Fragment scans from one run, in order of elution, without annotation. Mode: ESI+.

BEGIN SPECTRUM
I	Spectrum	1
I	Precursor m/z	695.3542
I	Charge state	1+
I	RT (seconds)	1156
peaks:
677.6002; 100.00
676.9661; 51.07
662.4570; 78.86
645.4507; 41.92
637.3663; 52.54
610.2405; 57.96
597.5634; 31.40
571.6049; 33.98
510.4151; 32.28
183.9869; 84.47
END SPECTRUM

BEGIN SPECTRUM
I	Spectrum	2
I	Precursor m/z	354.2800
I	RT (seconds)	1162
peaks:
339.0584; 2.22
337.1944; 41.14
336.2642; 12.77
319.2557; 2.79
309.1910; 4.79
267.7359; 1.82
266.9525; 38.77
175.0435; 69.09
163.1256; 2.17
103.0387; 100.00
END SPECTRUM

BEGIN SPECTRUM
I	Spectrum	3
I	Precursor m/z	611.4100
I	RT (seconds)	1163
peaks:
416.0368; 10.89
356.0688; 100.00
355.0681; 65.82
299.0604; 13.21
285.0081; 13.51
281.0498; 12.66
239.0941; 10.27
222.0835; 12.62
221.0832; 23.44
149.0442; 13.84
END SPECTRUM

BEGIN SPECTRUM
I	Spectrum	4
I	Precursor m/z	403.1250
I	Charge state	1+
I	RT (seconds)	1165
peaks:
384.3400; 2.72
284.2649; 32.30
283.2615; 100.00
267.2657; 6.67
202.2151; 15.94
197.0771; 6.23
195.8525; 2.57
141.0719; 2.57
123.1149; 3.72
105.9591; 2.79
END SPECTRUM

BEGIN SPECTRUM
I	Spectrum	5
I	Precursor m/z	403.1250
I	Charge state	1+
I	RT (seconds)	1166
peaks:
386.3986; 10.24
385.3200; 50.10
384.3617; 12.51
358.2915; 10.50
340.2765; 11.01
329.1520; 33.13
284.2852; 36.35
283.2420; 100.00
255.0744; 8.69
202.2137; 24.83
END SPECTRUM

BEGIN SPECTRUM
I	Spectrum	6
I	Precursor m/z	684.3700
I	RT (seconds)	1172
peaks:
639.3094; 31.45
583.2444; 100.00
582.2435; 36.91
359.0266; 95.07
355.0674; 44.75
341.0161; 50.10
285.0080; 26.71
225.0419; 31.08
221.0826; 32.06
149.0439; 33.18
END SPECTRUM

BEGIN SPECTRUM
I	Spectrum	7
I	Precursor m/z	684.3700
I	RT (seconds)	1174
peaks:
640.2993; 1.74
639.3187; 100.00
638.3460; 27.05
637.6434; 2.62
583.2852; 1.19
429.0565; 14.95
355.0460; 2.86
340.9644; 2.28
END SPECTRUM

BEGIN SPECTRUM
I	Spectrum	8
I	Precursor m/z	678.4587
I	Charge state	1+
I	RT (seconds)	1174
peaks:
619.6152; 3.81
596.4354; 3.49
467.1558; 7.20
421.7983; 3.58
380.3333; 3.77
291.2274; 4.56
184.0721; 100.00
133.0858; 5.25
114.9646; 3.36
111.0805; 3.55
END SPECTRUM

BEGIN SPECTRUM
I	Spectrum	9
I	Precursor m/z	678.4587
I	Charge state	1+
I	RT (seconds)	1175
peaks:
661.5380; 27.49
660.4564; 26.05
634.7063; 9.71
633.3194; 15.31
620.4539; 100.00
601.6905; 6.81
580.5598; 6.10
524.4326; 5.45
493.4232; 10.95
184.0813; 13.18
END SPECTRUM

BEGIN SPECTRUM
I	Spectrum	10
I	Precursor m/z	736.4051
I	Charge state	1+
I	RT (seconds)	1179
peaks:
718.8507; 24.67
717.7341; 7.53
676.2914; 4.98
638.4423; 7.92
637.5015; 34.11
595.4081; 3.83
551.5281; 37.72
186.2168; 4.47
185.0092; 24.84
184.0167; 100.00
END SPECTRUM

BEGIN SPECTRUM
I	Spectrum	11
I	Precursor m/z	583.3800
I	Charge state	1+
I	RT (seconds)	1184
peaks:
527.1831; 100.00
526.1802; 24.28
471.1205; 19.19
395.0896; 25.88
394.0879; 25.08
393.0847; 10.36
339.0270; 14.29
338.0254; 16.80
337.0222; 12.09
219.1732; 65.35
END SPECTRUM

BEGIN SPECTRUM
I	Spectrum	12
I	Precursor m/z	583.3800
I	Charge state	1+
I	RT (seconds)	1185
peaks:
583.3726; 1.79
528.0386; 2.39
527.2151; 100.00
526.2403; 27.29
525.2227; 2.26
510.2706; 1.99
471.2603; 1.67
434.2369; 1.97
219.9477; 1.66
219.1089; 69.24
END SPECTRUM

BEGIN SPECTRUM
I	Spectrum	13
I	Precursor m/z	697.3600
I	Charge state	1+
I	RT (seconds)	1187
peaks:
679.3999; 11.76
659.3911; 3.09
653.3988; 3.51
652.5099; 3.83
639.4244; 5.69
638.3420; 5.14
637.2707; 100.00
599.6136; 15.36
573.7117; 5.80
512.4955; 10.78
END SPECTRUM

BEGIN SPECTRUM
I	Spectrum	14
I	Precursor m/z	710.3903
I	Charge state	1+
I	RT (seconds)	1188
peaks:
693.6167; 26.12
692.5741; 100.00
681.9830; 14.42
678.5559; 14.36
665.5601; 13.76
648.7623; 14.48
647.7249; 14.45
637.4807; 85.01
636.7048; 17.63
525.5447; 33.81
END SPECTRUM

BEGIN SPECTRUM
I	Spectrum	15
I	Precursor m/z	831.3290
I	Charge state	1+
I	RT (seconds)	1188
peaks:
665.6425; 6.56
511.9642; 6.05
510.0986; 6.06
486.8001; 7.37
418.2577; 5.85
283.8795; 5.96
207.9973; 13.18
195.0347; 100.00
184.0722; 66.65
116.9673; 38.96
END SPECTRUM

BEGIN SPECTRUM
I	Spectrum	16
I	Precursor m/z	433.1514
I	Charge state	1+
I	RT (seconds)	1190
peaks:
415.3288; 4.60
377.0779; 71.29
335.1253; 100.00
322.8950; 7.49
320.9655; 26.46
279.0513; 23.75
271.1600; 13.60
244.8934; 6.07
222.9982; 3.02
215.1025; 6.94
END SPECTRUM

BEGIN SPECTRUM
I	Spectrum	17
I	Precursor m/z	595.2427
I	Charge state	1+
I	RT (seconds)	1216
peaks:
578.5999; 33.23
577.6167; 100.00
576.7013; 25.61
550.5894; 18.20
539.2175; 22.16
537.3192; 33.54
535.3901; 47.75
507.3876; 20.84
497.3931; 36.84
454.3579; 32.50
END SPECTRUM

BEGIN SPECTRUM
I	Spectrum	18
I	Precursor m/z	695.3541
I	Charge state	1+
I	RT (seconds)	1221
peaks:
686.5677; 26.66
678.5032; 51.75
677.7297; 100.00
676.7013; 26.76
668.4233; 25.98
622.4936; 35.38
621.4948; 34.89
597.5624; 75.31
594.4288; 39.46
510.5660; 47.73
END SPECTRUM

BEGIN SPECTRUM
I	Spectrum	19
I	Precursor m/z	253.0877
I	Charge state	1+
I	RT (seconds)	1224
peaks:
235.2214; 100.00
217.2692; 32.62
210.9843; 78.32
207.2022; 19.27
197.1248; 7.50
195.1019; 52.39
192.9955; 15.27
169.0574; 14.01
151.1629; 8.67
123.0599; 7.73
END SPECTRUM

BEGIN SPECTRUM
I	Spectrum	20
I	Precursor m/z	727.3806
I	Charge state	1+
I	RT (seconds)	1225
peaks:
669.3265; 100.00
613.2671; 95.26
607.5552; 8.25
557.2061; 20.87
379.2291; 6.99
369.1815; 43.36
313.1187; 14.16
219.1750; 7.04
209.2137; 6.49
184.0719; 18.19
END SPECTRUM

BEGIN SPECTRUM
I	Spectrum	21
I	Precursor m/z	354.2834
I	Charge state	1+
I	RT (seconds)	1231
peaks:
337.1962; 45.31
336.2923; 13.71
319.2064; 2.45
318.3504; 1.35
309.2498; 3.16
295.1978; 1.28
267.0131; 2.57
174.9921; 71.88
116.0668; 2.67
103.0406; 100.00
END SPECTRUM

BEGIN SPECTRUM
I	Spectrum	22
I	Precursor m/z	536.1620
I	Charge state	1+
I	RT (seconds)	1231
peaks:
415.0344; 47.05
359.0266; 15.87
344.9745; 24.15
299.0602; 100.00
281.0497; 75.24
223.0620; 10.66
221.0832; 12.25
184.0722; 21.48
167.0544; 11.44
149.0441; 59.13
END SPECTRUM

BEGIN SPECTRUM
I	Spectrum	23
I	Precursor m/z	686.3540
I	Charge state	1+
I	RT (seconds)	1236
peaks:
361.0237; 26.83
360.0265; 9.91
359.0260; 21.70
357.0663; 11.74
355.0673; 11.09
343.0133; 14.17
341.0152; 11.77
221.0822; 9.78
184.0721; 100.00
149.0442; 10.47
END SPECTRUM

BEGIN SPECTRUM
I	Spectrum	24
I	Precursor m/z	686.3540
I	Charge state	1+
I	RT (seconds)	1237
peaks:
669.4060; 73.10
668.4739; 21.58
546.4077; 20.41
431.1033; 100.00
430.1041; 34.81
429.1099; 48.90
357.1092; 11.90
356.1100; 11.66
343.0266; 10.63
184.0457; 17.77
END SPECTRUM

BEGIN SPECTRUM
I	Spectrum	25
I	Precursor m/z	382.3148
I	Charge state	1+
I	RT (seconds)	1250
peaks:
365.3942; 23.19
364.2806; 50.93
347.3673; 7.06
337.2026; 17.32
336.4089; 5.44
324.2784; 4.61
322.2919; 6.37
290.1612; 10.46
175.0950; 53.12
103.0533; 100.00
END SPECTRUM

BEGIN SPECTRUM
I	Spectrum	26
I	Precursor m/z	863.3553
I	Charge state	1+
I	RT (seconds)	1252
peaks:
776.5206; 1.73
678.5507; 2.62
669.3254; 3.06
656.5664; 2.59
613.2674; 2.88
207.9968; 17.44
195.0349; 100.00
184.0722; 2.70
120.9656; 3.48
116.9675; 37.04
END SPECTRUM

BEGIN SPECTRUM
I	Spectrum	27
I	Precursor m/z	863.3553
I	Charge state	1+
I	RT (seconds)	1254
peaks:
845.5322; 10.48
776.6237; 17.72
775.6202; 8.65
764.7136; 3.42
678.6671; 23.65
677.6901; 5.60
669.3602; 100.00
656.6498; 6.41
207.9967; 4.86
194.9548; 15.78
END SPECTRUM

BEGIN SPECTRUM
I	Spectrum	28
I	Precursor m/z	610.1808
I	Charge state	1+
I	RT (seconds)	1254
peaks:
400.9829; 13.23
355.0682; 100.00
299.0603; 19.34
285.0083; 36.38
281.0500; 15.06
239.0938; 13.40
221.0832; 29.03
185.0760; 11.20
184.0723; 57.76
149.0441; 17.96
END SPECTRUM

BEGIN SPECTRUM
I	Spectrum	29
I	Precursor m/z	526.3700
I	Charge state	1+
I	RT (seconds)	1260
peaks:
526.3742; 20.95
508.3635; 11.53
470.1182; 2.77
283.2611; 3.69
199.1314; 2.51
186.0766; 25.83
185.0759; 35.57
184.0722; 100.00
105.1098; 15.15
104.1065; 45.43
END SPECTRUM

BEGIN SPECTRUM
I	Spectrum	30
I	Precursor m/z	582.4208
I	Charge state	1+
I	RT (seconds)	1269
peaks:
565.4692; 17.85
564.4305; 17.68
537.4550; 13.35
527.2548; 7.12
526.1818; 82.42
525.2696; 21.01
524.4346; 100.00
519.3937; 13.64
501.4593; 4.75
441.4686; 9.00
END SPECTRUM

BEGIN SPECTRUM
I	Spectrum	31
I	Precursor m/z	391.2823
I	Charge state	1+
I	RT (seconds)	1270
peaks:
373.1977; 13.11
331.1788; 2.61
279.0805; 100.00
261.1085; 22.85
251.0185; 4.85
237.2648; 2.12
195.0668; 7.87
166.9460; 24.69
148.9271; 90.58
113.0613; 34.79
END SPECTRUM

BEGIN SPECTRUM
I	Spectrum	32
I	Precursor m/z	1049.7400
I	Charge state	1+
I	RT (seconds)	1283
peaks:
546.3495; 12.60
526.3741; 37.99
525.3715; 57.47
524.3683; 36.33
507.3606; 11.76
487.2771; 41.19
185.0760; 18.82
184.0723; 100.00
105.1099; 12.92
104.1066; 95.61
END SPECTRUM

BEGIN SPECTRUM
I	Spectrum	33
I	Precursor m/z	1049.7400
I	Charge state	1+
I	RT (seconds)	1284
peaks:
629.5297; 28.37
628.4917; 35.96
627.5138; 20.28
546.3643; 70.07
539.4304; 10.87
526.3619; 76.46
525.3790; 100.00
524.3958; 71.58
507.3317; 17.04
487.3486; 12.07
END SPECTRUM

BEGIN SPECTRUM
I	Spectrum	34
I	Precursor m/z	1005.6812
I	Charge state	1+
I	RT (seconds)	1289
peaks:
987.5751; 100.00
963.5148; 39.07
945.7584; 98.79
931.7242; 34.77
862.1422; 52.42
787.7446; 66.01
786.6921; 73.84
699.2255; 42.94
645.7094; 36.45
546.4720; 69.07
END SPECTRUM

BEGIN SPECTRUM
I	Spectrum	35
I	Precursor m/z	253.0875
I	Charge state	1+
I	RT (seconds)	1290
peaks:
235.1759; 100.00
225.2565; 5.86
217.1437; 21.29
211.0580; 67.19
197.1657; 13.67
195.0324; 60.55
193.1071; 17.85
183.0818; 3.69
169.0763; 14.66
135.0483; 4.36
END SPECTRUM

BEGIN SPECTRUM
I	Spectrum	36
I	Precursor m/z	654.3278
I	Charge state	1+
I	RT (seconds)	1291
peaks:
637.3753; 100.00
636.5092; 18.58
609.4694; 10.06
596.5089; 4.34
591.4778; 10.63
573.4074; 6.13
548.4769; 3.60
546.3337; 8.14
469.4158; 16.38
283.3101; 5.07
END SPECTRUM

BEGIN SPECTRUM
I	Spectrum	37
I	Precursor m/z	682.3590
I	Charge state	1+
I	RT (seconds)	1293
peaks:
664.5399; 16.94
650.4532; 3.55
637.3900; 100.00
624.4557; 6.84
622.6187; 3.36
619.5849; 4.59
606.5067; 9.36
546.4216; 61.04
497.4705; 17.37
184.0563; 3.55
END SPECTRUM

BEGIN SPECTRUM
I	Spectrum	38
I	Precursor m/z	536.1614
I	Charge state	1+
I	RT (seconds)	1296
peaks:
415.0345; 44.07
359.0265; 14.89
344.9745; 24.77
299.0602; 100.00
281.0497; 80.76
221.0830; 12.45
184.0723; 20.17
167.0545; 12.31
149.0440; 58.64
104.1065; 13.53
END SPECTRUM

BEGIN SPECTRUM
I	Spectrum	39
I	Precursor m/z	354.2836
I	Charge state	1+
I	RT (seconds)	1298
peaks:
337.2749; 35.74
336.3917; 15.47
319.3542; 2.27
318.3637; 1.61
309.3185; 3.23
267.0285; 2.27
175.0797; 70.70
163.1220; 1.26
123.0728; 1.47
103.0718; 100.00
END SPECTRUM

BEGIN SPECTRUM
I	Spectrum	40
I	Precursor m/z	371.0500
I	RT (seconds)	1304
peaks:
371.0529; 6.42
353.0421; 4.78
329.0060; 10.75
310.9956; 9.84
268.9487; 7.93
195.0350; 100.00
192.8966; 2.44
159.0142; 2.77
118.9833; 2.14
116.9676; 15.38
END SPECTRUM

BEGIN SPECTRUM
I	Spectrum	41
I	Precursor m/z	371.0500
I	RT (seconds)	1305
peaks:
355.0930; 29.13
353.1628; 24.08
329.0551; 100.00
311.0342; 14.22
295.1097; 13.00
259.1936; 26.42
241.1160; 9.93
195.0179; 21.96
146.9395; 7.09
129.0071; 8.09
END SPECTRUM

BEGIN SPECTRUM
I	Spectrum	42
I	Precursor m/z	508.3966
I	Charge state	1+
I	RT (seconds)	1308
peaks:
508.3903; 9.30
490.3661; 9.17
463.3303; 31.40
449.4221; 2.37
448.3431; 4.98
445.2805; 100.00
421.3918; 1.80
367.3808; 12.83
307.1862; 23.29
305.1641; 2.71
END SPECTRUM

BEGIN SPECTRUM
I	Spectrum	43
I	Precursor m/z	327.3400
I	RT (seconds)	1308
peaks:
319.8855; 1.61
250.9983; 4.87
233.0341; 2.16
208.2335; 1.59
174.9910; 35.78
164.9201; 3.39
109.1003; 3.01
105.0319; 1.62
98.9837; 100.00
95.0853; 2.52
END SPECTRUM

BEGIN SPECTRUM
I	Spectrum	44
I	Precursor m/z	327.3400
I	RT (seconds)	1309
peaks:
310.3008; 6.02
309.2172; 21.90
295.2925; 5.59
285.2871; 4.09
281.3326; 4.94
267.2859; 9.39
253.2381; 8.14
251.9513; 6.59
251.0096; 100.00
174.9357; 12.26
END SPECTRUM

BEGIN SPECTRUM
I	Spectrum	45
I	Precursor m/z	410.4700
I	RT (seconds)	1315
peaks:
393.3116; 15.88
392.2759; 29.51
374.3441; 3.53
365.2614; 8.55
352.2511; 3.93
350.3453; 6.88
347.1998; 6.80
295.2314; 3.02
216.9623; 100.00
123.1444; 3.91
END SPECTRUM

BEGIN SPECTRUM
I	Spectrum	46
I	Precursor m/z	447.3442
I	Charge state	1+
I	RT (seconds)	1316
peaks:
431.1130; 87.65
430.4821; 10.69
429.3493; 48.44
402.2260; 7.61
387.2510; 10.58
384.4099; 8.72
311.3347; 7.76
307.2526; 46.88
289.1191; 100.00
141.0466; 77.20
END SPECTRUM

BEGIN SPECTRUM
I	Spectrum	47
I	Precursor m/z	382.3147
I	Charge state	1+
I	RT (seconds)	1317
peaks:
365.2797; 35.42
364.2404; 78.76
347.3931; 4.42
346.2667; 8.45
337.2892; 29.42
322.1332; 15.70
319.2612; 7.84
175.1235; 49.66
103.0456; 100.00
101.0766; 5.90
END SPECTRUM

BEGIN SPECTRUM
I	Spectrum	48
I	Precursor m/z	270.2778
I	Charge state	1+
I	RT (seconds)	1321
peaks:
261.1349; 4.96
254.0197; 3.87
253.1510; 29.93
252.2241; 100.00
235.2802; 5.59
234.2918; 11.34
212.1946; 2.99
210.2518; 7.25
158.0760; 13.95
141.1689; 2.68
END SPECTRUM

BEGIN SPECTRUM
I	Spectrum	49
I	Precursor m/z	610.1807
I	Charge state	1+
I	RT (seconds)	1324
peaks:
400.9828; 28.05
355.0680; 97.95
344.9743; 17.35
299.0603; 46.58
285.0081; 100.00
281.0497; 34.42
239.0935; 28.76
221.0830; 62.40
184.0722; 32.52
149.0441; 51.95
END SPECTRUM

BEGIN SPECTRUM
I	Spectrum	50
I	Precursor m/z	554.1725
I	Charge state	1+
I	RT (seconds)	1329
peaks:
537.4824; 100.00
536.4612; 29.22
535.4818; 14.78
519.1119; 3.90
509.3019; 25.32
491.3167; 17.80
478.3665; 4.24
473.4688; 7.54
371.0340; 9.09
327.2685; 3.55
END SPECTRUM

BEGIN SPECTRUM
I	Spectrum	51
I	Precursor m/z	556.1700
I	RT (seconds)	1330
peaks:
539.4203; 71.29
538.4564; 100.00
537.3594; 17.20
520.4774; 11.15
511.4229; 25.27
510.5702; 22.89
496.4103; 10.20
493.3439; 59.23
373.0834; 16.31
311.3166; 14.98
END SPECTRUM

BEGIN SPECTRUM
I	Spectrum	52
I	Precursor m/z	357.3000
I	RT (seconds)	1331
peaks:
340.2004; 4.40
339.2632; 85.79
283.2194; 73.54
268.9632; 22.90
267.0083; 6.30
265.2086; 100.00
247.1900; 24.34
245.0831; 9.88
132.9685; 3.51
114.9659; 6.03
END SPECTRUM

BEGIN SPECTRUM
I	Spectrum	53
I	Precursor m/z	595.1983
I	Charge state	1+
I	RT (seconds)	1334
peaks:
578.4306; 27.15
577.4506; 100.00
576.6816; 33.52
550.4743; 24.28
549.3907; 20.61
537.4953; 21.68
535.3322; 44.92
532.4567; 15.49
497.4689; 21.84
454.3764; 40.60
END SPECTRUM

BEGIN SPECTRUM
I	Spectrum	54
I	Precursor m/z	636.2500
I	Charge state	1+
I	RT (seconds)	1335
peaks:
619.4963; 21.29
618.4920; 77.64
617.6366; 28.15
591.4769; 46.58
579.3527; 19.02
573.4733; 21.83
519.1567; 14.28
371.0399; 100.00
353.2523; 25.85
184.0953; 31.69
END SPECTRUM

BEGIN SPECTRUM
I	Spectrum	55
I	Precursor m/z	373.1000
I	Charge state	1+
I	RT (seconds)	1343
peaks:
357.0665; 8.88
301.0561; 8.27
287.0051; 100.00
286.0085; 11.37
285.0080; 23.77
284.2654; 5.93
283.2615; 19.76
283.0470; 7.08
268.9957; 12.83
149.0436; 6.06
END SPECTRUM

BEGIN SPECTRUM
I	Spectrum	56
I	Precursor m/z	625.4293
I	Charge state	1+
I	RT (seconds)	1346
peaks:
625.4284; 100.00
608.3065; 64.11
607.5106; 80.42
564.8328; 19.95
440.4312; 47.44
370.2284; 18.47
339.2795; 34.45
295.1401; 26.03
221.0385; 21.86
219.1669; 58.69
END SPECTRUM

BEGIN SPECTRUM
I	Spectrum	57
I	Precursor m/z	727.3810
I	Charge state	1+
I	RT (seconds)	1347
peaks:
710.2709; 6.76
709.3369; 28.83
669.5297; 100.00
668.7380; 28.05
667.4603; 23.94
646.4471; 8.15
629.6072; 46.14
607.6222; 6.99
597.4097; 7.98
362.1354; 7.42
END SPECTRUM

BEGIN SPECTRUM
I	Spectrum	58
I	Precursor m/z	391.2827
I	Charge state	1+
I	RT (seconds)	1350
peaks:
374.2039; 1.89
373.2886; 13.04
355.2447; 2.82
346.2736; 3.91
333.3255; 3.15
279.1457; 100.00
261.0517; 23.44
166.9811; 22.99
148.9922; 97.36
113.0712; 33.98
END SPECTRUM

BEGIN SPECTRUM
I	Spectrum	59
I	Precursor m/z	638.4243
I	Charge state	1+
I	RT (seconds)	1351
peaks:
583.2459; 74.80
582.2410; 12.81
527.1834; 30.71
526.1768; 14.10
395.0887; 9.27
394.0914; 7.21
301.2089; 23.96
184.0723; 21.23
101.1152; 21.92
100.1117; 100.00
END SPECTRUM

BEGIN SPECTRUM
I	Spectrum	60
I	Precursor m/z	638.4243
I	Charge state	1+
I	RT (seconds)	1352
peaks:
622.4252; 7.24
621.3512; 38.26
604.5674; 7.04
594.4903; 12.59
584.4967; 9.11
583.3975; 100.00
582.4130; 24.79
581.4475; 9.86
576.5792; 10.00
454.4769; 10.60
END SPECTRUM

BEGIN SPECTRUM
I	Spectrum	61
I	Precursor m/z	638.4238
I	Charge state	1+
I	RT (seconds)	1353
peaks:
582.2420; 100.00
581.2353; 15.01
526.1795; 34.69
525.1773; 10.30
394.0860; 6.37
393.0843; 10.52
337.0235; 6.57
184.0720; 10.70
101.1147; 7.70
100.1116; 91.41
END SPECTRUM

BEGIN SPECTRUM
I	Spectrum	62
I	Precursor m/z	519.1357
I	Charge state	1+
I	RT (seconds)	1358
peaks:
503.7569; 5.87
503.0844; 100.00
501.5116; 10.38
500.5098; 2.92
473.4369; 1.81
459.2959; 4.32
415.0642; 3.13
298.9803; 3.80
281.7974; 2.40
281.0417; 63.38
END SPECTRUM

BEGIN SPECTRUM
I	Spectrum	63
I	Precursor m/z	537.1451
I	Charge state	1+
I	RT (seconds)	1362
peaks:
416.0340; 79.64
415.0338; 20.25
360.0269; 25.49
345.9744; 28.91
300.0606; 98.19
299.0600; 100.00
282.0497; 84.62
281.0494; 84.23
150.0424; 22.64
149.0439; 89.16
END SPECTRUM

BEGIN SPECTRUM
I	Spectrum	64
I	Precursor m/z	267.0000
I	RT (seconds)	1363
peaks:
266.9977; 100.00
251.9756; 0.64
250.9655; 1.11
249.1830; 1.72
169.0841; 0.57
123.0794; 0.80
121.0999; 0.62
109.1003; 0.68
98.9838; 1.21
95.0852; 0.54
END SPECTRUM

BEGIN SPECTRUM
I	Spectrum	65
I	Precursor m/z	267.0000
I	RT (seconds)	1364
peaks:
249.1814; 100.00
248.2536; 21.23
231.2328; 24.23
225.1581; 9.68
221.1783; 8.95
211.1027; 24.07
209.2376; 9.38
207.1220; 13.93
203.1109; 9.95
169.0011; 20.84
END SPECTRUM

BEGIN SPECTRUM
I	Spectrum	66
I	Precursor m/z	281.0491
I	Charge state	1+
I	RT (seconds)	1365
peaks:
264.1979; 7.64
263.1720; 100.00
245.1897; 15.36
239.2201; 4.24
235.2397; 7.18
223.2391; 3.47
221.1291; 25.17
207.1340; 6.93
199.1680; 3.37
193.1960; 3.37
END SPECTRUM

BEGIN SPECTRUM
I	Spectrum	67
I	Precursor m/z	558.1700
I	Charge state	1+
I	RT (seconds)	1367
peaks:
548.9744; 29.54
541.4025; 72.02
540.3555; 100.00
539.3544; 38.67
513.3913; 34.72
512.4439; 20.01
495.4705; 23.71
477.5079; 21.81
460.3094; 17.53
425.4379; 17.32
END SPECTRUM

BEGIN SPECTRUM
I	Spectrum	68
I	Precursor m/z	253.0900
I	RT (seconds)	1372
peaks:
236.1083; 11.32
235.1313; 100.00
217.1709; 19.43
210.9157; 56.93
207.1764; 14.01
197.1073; 6.41
195.0885; 34.30
193.1432; 12.60
169.0844; 11.49
123.0684; 5.44
END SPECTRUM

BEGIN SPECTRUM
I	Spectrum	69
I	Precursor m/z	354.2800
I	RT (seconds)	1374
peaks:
339.1183; 1.45
337.2195; 37.96
336.3274; 12.51
309.1919; 2.59
295.2221; 1.42
266.9812; 21.00
175.0814; 69.34
163.1645; 1.17
119.0798; 1.34
103.0766; 100.00
END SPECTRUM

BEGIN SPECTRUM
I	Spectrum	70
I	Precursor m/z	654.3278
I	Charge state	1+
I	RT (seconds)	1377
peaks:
637.3423; 100.00
636.4054; 36.96
611.4534; 8.04
609.4344; 13.56
596.4107; 5.74
594.4023; 7.97
591.4308; 32.57
573.6263; 11.27
513.4794; 10.75
469.4526; 15.34
END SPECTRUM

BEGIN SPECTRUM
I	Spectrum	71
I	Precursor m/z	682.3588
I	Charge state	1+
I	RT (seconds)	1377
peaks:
637.3506; 63.57
637.2874; 35.40
581.3054; 34.06
581.2280; 100.00
525.2271; 11.04
525.1638; 13.31
377.2409; 5.84
353.1856; 43.29
184.0722; 21.14
100.1117; 14.77
END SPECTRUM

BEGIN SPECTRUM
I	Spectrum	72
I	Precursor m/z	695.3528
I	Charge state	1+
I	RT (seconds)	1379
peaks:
678.5447; 57.18
677.4835; 100.00
637.4380; 72.53
635.4016; 43.24
632.4962; 38.06
597.4730; 49.12
571.6030; 54.38
552.5590; 37.74
510.4497; 69.88
413.2155; 64.29
END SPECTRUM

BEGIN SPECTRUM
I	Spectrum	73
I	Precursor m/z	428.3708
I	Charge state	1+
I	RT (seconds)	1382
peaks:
410.2822; 12.92
383.2224; 27.76
369.2896; 100.00
365.2177; 15.70
341.0150; 37.33
318.8925; 30.79
311.2667; 33.89
270.1860; 22.68
269.1574; 17.57
267.2633; 12.74
END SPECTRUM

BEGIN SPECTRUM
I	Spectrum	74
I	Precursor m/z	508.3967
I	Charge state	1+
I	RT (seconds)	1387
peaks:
491.3180; 2.56
490.4034; 10.50
463.3497; 30.37
462.4244; 2.84
445.3077; 100.00
443.9576; 2.73
367.3209; 2.66
307.1577; 40.55
289.1444; 4.40
141.1233; 3.13
END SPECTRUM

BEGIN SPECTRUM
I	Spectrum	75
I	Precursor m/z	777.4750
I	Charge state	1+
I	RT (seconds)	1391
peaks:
640.3332; 3.78
377.2459; 4.92
323.1977; 6.36
321.1837; 4.39
318.1452; 4.86
191.1419; 100.00
185.0752; 3.94
184.0723; 45.65
149.0951; 8.72
135.0798; 12.43
END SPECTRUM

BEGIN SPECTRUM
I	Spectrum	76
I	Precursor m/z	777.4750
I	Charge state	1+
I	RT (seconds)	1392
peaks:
759.6265; 14.11
714.4700; 4.53
696.4385; 100.00
640.4146; 13.21
592.6948; 16.11
592.0069; 4.36
584.3058; 5.95
508.3524; 5.59
377.2748; 8.53
321.1263; 6.01
END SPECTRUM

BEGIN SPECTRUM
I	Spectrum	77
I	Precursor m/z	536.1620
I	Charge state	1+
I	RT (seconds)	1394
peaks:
415.0345; 44.63
359.0266; 14.06
344.9745; 22.18
341.0162; 10.30
299.0602; 100.00
281.0497; 76.32
223.0622; 10.57
221.0831; 12.10
167.0545; 12.28
149.0441; 54.59
END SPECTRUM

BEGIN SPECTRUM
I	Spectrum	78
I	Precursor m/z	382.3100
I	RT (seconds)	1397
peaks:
365.4041; 18.07
364.3855; 63.72
347.3909; 7.91
341.2535; 16.08
337.2594; 41.02
322.2331; 29.15
270.2380; 9.67
269.2716; 7.57
175.0939; 66.75
103.0941; 100.00
END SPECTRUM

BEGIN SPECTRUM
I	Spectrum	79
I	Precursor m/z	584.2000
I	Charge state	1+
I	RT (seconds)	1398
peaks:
567.5125; 17.08
566.3853; 13.93
539.3668; 11.86
521.4095; 42.14
520.6351; 9.34
503.4442; 13.20
373.0854; 100.00
372.0940; 27.76
371.0628; 37.01
311.3229; 12.78
END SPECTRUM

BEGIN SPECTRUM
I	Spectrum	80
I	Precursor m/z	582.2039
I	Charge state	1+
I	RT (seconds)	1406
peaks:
565.4985; 4.32
564.3760; 7.60
563.6371; 3.42
537.4634; 9.12
526.2581; 26.27
525.2480; 5.76
519.1967; 26.27
371.0170; 100.00
355.1473; 6.71
353.2195; 4.35
END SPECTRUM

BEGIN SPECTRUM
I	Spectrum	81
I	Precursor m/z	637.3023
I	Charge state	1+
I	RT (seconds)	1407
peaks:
581.2883; 28.54
581.2137; 12.14
525.2253; 19.32
525.1622; 13.26
393.0846; 15.62
353.1861; 100.00
337.0222; 14.49
297.1238; 27.42
241.0612; 17.25
165.0303; 49.27
END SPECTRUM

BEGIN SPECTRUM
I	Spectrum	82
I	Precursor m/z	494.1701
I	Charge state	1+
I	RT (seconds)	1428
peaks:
477.3495; 14.87
476.3820; 58.06
475.4593; 8.70
450.3425; 6.89
449.4075; 100.00
448.1967; 6.57
445.1772; 16.98
431.3559; 17.10
430.6857; 6.34
184.0896; 8.26
END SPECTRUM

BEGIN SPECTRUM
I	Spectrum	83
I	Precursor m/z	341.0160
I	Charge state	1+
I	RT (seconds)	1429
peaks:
326.0996; 29.35
325.0199; 100.00
323.3057; 44.17
322.3650; 32.52
299.2796; 15.52
296.1401; 8.73
295.1733; 12.35
285.2557; 16.10
281.2105; 24.71
267.2692; 14.95
END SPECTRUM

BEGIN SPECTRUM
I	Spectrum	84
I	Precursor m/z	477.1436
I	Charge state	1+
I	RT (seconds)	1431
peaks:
469.0246; 13.55
460.4405; 87.99
459.4191; 100.00
441.3869; 15.09
417.3444; 23.47
414.2838; 17.77
403.2840; 12.74
370.1938; 14.04
363.0446; 10.85
341.3776; 15.28
END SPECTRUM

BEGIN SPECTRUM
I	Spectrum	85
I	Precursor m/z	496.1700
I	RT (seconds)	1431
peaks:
479.3896; 13.55
478.3844; 100.00
477.5048; 4.22
451.3935; 15.03
447.2422; 2.58
433.3034; 6.95
415.4250; 3.12
355.3545; 7.20
184.0305; 23.85
104.1404; 4.85
END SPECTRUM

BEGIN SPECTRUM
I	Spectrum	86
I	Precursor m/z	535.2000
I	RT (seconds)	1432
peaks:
526.9173; 11.89
518.4237; 28.71
517.4308; 100.00
516.6091; 27.08
490.4610; 21.37
477.4083; 21.40
475.5278; 13.43
474.7692; 11.61
472.2851; 10.66
461.2512; 16.20
END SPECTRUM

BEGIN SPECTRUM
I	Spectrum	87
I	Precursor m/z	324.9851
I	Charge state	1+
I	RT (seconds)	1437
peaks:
308.2013; 9.27
307.1812; 100.00
306.2234; 15.33
293.2884; 6.04
289.2766; 18.92
283.2081; 14.38
279.2186; 16.42
267.1439; 13.22
265.1359; 9.83
109.0779; 7.06
END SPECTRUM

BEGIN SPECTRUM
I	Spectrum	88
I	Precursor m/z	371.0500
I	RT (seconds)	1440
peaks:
355.0223; 100.00
353.2065; 14.75
328.9677; 52.93
310.8885; 7.66
295.0060; 6.15
259.1402; 16.91
241.0560; 5.18
194.9504; 13.92
146.9726; 4.55
128.9748; 4.27
END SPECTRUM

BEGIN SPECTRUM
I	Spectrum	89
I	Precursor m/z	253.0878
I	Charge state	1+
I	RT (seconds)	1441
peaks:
235.1787; 100.00
217.2438; 19.68
210.9872; 87.79
207.2106; 15.38
197.1992; 11.45
195.0354; 67.38
193.0827; 22.67
189.2393; 6.30
169.0627; 9.99
109.1117; 5.64
END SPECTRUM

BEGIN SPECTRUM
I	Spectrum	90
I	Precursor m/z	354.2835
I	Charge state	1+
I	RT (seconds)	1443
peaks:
337.2498; 36.30
336.3832; 11.94
309.2878; 3.24
295.3237; 1.18
294.2289; 1.50
266.9496; 8.21
175.0756; 79.30
103.0652; 100.00
END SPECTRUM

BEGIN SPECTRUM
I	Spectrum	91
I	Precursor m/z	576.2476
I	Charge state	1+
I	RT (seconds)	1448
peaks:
559.4036; 40.04
558.2964; 100.00
531.4232; 16.56
518.4268; 6.11
516.4412; 7.67
513.3774; 12.55
470.4250; 15.36
445.1789; 9.55
404.2775; 6.93
392.3502; 5.84
END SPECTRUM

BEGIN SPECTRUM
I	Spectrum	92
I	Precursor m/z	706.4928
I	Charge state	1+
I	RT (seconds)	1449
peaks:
689.5450; 4.54
688.4659; 14.54
674.5696; 2.93
661.5520; 2.75
648.3644; 3.17
643.4990; 2.06
618.6210; 2.52
521.4332; 3.93
468.4033; 2.66
183.9729; 100.00
END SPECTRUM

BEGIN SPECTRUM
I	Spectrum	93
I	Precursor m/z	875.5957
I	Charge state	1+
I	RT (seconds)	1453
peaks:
858.7302; 7.17
857.7345; 11.23
817.5093; 100.00
812.6760; 2.26
788.5924; 7.86
787.9290; 3.24
761.6035; 11.00
760.7565; 2.15
690.5729; 22.18
632.1737; 2.46
END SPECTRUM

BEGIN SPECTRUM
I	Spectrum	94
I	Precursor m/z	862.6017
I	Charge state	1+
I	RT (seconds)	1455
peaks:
775.5213; 11.88
677.5432; 24.27
655.5605; 20.53
491.2522; 2.80
336.1899; 7.86
219.1727; 5.53
207.9968; 100.00
184.0722; 25.00
163.1106; 3.16
120.9655; 16.78
END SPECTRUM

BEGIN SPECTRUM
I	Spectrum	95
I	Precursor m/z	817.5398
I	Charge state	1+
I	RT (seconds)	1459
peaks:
660.3970; 8.00
554.3560; 7.31
498.2935; 15.45
492.2106; 16.82
386.1693; 15.01
364.1837; 13.17
336.1897; 48.07
219.1730; 100.00
184.0722; 39.97
163.1108; 28.20
END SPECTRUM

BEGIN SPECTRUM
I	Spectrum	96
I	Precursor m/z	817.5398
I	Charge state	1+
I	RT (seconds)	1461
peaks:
772.4768; 8.79
761.4897; 96.24
705.5472; 19.03
688.3896; 25.20
632.5222; 79.20
631.8652; 13.38
604.2857; 7.42
599.3868; 17.22
582.3521; 15.26
576.2624; 100.00
END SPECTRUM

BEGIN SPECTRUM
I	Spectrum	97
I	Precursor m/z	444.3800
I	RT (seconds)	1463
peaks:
429.0677; 36.94
427.3061; 74.61
426.2558; 65.77
399.2639; 100.00
384.3746; 11.71
381.2687; 67.38
363.2682; 27.95
337.2535; 16.17
311.3254; 95.80
100.0738; 14.31
END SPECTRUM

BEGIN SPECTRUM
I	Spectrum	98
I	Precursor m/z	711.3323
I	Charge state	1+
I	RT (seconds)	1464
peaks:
702.9045; 2.20
694.4985; 2.21
693.4170; 10.68
666.5117; 2.20
653.2893; 100.00
651.4354; 1.83
613.4521; 3.36
597.1685; 1.94
447.3913; 4.00
369.1945; 12.62
END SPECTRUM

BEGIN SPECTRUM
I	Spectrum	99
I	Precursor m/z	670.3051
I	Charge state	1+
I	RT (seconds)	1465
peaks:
653.3217; 100.00
652.5945; 21.24
614.3051; 64.60
613.4086; 14.45
611.3320; 4.62
607.2618; 4.49
583.4482; 5.09
572.5369; 4.89
485.5600; 4.00
370.2401; 4.50
END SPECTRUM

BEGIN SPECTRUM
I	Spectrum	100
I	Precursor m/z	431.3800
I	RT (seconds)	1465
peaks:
361.0240; 98.63
360.0269; 12.93
359.0262; 16.94
343.0136; 60.21
312.2959; 23.46
311.2928; 18.68
210.9487; 14.87
208.9517; 29.91
149.0440; 24.49
98.9837; 100.00
END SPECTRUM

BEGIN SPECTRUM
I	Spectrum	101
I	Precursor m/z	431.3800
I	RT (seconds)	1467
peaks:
414.8906; 14.59
344.0011; 20.31
343.0218; 100.00
341.9684; 17.00
340.9494; 17.11
320.8990; 39.28
318.9084; 21.30
312.2661; 12.79
244.1819; 50.98
228.1578; 26.42
END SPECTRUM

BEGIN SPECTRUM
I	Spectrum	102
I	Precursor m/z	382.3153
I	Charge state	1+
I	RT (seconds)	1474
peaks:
365.3871; 14.60
364.3399; 40.92
346.2555; 7.70
337.3166; 16.37
336.6860; 4.66
324.1414; 5.43
322.2175; 6.73
296.2863; 3.61
175.0609; 54.88
103.0927; 100.00
END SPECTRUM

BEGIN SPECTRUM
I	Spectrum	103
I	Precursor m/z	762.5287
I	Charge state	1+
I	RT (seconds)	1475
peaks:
744.4930; 3.88
718.6605; 1.10
717.4464; 12.72
716.5652; 1.40
699.5027; 12.04
661.4508; 1.34
578.2752; 4.76
577.5151; 100.00
184.8958; 1.27
183.9553; 13.77
END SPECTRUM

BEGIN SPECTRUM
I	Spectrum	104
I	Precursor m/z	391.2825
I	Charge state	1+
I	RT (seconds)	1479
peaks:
373.3385; 11.98
346.1857; 2.06
331.2133; 1.79
328.1857; 2.81
279.0649; 100.00
261.0029; 18.44
167.0100; 19.26
148.9254; 79.98
113.0884; 26.71
71.0935; 10.06
END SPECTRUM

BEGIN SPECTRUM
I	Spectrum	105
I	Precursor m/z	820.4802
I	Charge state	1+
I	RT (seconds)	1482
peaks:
814.6842; 6.98
743.9879; 7.38
718.8596; 8.53
466.2413; 7.37
465.2328; 30.54
448.3795; 6.71
341.6982; 6.77
291.7576; 7.63
188.1890; 7.11
184.0721; 100.00
END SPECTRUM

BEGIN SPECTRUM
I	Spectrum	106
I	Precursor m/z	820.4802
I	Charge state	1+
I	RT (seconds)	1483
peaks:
803.5140; 5.30
802.4241; 26.64
789.5432; 100.00
788.7140; 5.94
784.8196; 4.73
773.5331; 50.68
762.5415; 4.94
733.6584; 8.01
635.6080; 27.15
634.6289; 7.40
END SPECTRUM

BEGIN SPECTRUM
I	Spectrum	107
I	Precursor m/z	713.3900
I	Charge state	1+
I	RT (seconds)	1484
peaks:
695.5085; 10.73
655.4589; 100.00
654.5875; 13.01
653.7328; 5.68
615.4445; 8.49
599.3466; 2.99
448.1547; 2.56
371.1795; 5.55
370.2460; 7.69
369.1903; 5.10
END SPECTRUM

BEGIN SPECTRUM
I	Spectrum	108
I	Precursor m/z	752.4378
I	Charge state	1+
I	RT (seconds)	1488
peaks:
447.1680; 26.05
389.2966; 6.84
369.1805; 100.00
361.2686; 5.52
353.1873; 5.97
338.2222; 4.46
184.0721; 27.10
181.0237; 8.72
146.9799; 4.47
100.1116; 26.32
END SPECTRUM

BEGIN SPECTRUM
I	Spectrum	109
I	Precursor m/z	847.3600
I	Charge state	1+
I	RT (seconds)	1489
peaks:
824.1582; 3.90
631.8265; 3.80
336.2799; 3.54
291.1869; 3.75
209.0506; 26.93
195.0350; 55.37
185.0766; 10.01
184.0723; 100.00
118.1160; 3.80
116.9676; 39.53
END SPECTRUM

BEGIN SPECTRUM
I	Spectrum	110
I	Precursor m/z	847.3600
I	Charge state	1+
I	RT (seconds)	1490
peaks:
829.5403; 34.11
815.5480; 22.50
787.6970; 10.88
662.7474; 18.64
653.3337; 100.00
641.2715; 9.40
369.1821; 32.93
208.9768; 11.98
194.9277; 34.30
184.0995; 10.02
END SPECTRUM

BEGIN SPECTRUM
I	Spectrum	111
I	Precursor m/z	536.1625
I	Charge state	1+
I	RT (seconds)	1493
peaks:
415.0346; 46.31
359.0269; 14.48
344.9745; 24.07
341.0161; 9.86
299.0603; 100.00
281.0497; 81.69
223.0623; 10.81
221.0829; 13.50
167.0544; 12.27
149.0441; 58.59
END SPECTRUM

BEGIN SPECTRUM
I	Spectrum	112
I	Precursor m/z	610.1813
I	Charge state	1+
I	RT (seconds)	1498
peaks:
418.9936; 7.51
415.0345; 8.78
400.9824; 11.76
355.0680; 100.00
299.0605; 18.53
285.0082; 27.86
281.0498; 16.67
239.0937; 13.88
221.0832; 27.76
149.0441; 14.06
END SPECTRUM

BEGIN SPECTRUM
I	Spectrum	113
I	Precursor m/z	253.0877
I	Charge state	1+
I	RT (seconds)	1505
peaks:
236.0273; 9.20
235.2362; 100.00
225.1118; 5.22
217.2509; 19.57
210.9995; 84.77
194.9904; 69.24
193.0490; 18.80
169.0314; 5.87
165.1591; 10.11
151.1501; 7.17
END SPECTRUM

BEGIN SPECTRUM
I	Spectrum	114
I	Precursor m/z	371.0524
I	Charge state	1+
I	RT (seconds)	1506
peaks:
355.0653; 51.51
353.0490; 28.86
328.9572; 100.00
311.1449; 9.94
294.9366; 11.99
259.1202; 41.21
241.1966; 11.59
194.9946; 21.46
147.0384; 10.49
129.0355; 8.42
END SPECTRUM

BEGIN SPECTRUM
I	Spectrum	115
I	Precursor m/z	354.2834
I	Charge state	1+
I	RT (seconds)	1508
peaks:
337.2590; 34.64
336.3531; 10.68
318.3969; 1.36
309.2899; 3.07
296.1595; 1.01
294.2492; 1.49
291.1675; 1.06
266.9589; 7.92
175.0614; 69.92
103.0630; 100.00
END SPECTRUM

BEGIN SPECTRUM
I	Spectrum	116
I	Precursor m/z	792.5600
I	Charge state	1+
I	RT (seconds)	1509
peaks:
775.5822; 1.98
774.5762; 11.57
749.4637; 1.42
651.5312; 11.20
608.5879; 2.24
607.6022; 100.00
606.5767; 18.86
605.6075; 13.22
509.2671; 2.69
465.2845; 1.92
END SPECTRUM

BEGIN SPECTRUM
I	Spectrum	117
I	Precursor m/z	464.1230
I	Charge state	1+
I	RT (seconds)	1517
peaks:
447.1724; 88.18
446.3570; 100.00
445.3969; 64.26
428.3820; 13.38
419.3968; 56.20
418.3162; 10.05
405.4358; 6.05
404.3461; 14.07
401.0942; 13.92
383.2355; 7.57
END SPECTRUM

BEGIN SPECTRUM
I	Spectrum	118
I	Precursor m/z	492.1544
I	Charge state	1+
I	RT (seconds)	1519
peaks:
475.3624; 3.52
474.3577; 20.58
473.4678; 5.92
447.9333; 3.25
447.2764; 100.00
434.2904; 3.64
429.2552; 5.13
307.2304; 2.55
289.2320; 4.53
141.0283; 3.69
END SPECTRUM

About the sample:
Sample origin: Mus musculus
Acquired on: LTQ Orbitrap Velos
Method: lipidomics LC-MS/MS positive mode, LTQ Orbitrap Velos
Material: lung
Time: 2 days
Project: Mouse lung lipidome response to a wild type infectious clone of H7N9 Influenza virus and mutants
